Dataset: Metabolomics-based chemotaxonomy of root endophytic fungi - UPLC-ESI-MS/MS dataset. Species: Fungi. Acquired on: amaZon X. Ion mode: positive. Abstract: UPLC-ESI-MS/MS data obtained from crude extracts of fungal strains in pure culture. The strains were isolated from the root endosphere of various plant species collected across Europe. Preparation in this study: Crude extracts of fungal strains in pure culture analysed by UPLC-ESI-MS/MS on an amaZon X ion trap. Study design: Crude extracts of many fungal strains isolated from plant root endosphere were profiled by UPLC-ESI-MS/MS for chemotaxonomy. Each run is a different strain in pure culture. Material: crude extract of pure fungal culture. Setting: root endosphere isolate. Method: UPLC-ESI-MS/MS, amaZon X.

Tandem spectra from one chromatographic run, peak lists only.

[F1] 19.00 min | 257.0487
159.084 103
177.022 95
201.137 87
207.866 83
213.025 125
217.899 119
221.053 97
225.819 88
226.873 232
232.241 84
232.744 214
233.778 150
234.866 102
236.804 161
237.069 131
240.117 138
253.964 228
257.050 999

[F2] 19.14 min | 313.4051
103.080 145
109.110 999
120.960 182
123.145 410
125.040 136
137.111 126
145.089 167
167.021 148
184.991 167
191.092 239
221.158 125
237.137 156
239.118 500
256.178 122
256.772 136
257.241 773
294.139 182
295.205 301

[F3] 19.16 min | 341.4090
111.065 770
123.081 364
137.080 547
151.178 756
175.198 507
249.132 999
250.151 378
257.084 453
266.109 323
267.217 808
279.928 343
285.142 822
285.326 551
311.938 694
313.054 356
321.752 337
325.367 452
327.856 607

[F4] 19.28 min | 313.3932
109.047 769
111.082 645
121.009 351
123.026 882
124.065 389
137.018 451
149.085 429
151.157 376
163.071 329
181.065 301
219.217 502
237.177 644
238.153 438
238.992 405
239.148 290
257.133 999
257.996 511
271.077 297

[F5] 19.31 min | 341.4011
109.058 590
111.096 664
123.079 613
124.131 315
137.089 461
151.053 332
179.022 253
249.064 240
285.156 999
295.022 244
304.348 332
309.170 329
313.993 249
314.732 283
323.170 582
329.237 300
332.178 372
339.760 281

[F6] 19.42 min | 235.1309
131.024 235
133.102 135
139.046 260
147.060 358
151.015 223
157.082 340
159.069 999
161.065 152
175.075 460
176.085 318
179.049 119
185.029 422
189.068 837
191.072 730
193.038 119
203.025 519
207.087 253
217.069 217

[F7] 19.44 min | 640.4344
186.970 66
196.041 999
197.031 54
214.053 358
215.073 47
314.198 56
427.228 244
428.208 95
512.148 41
526.429 47
527.217 316
528.258 115
529.086 62
611.967 60
612.261 113
617.338 52
630.084 40
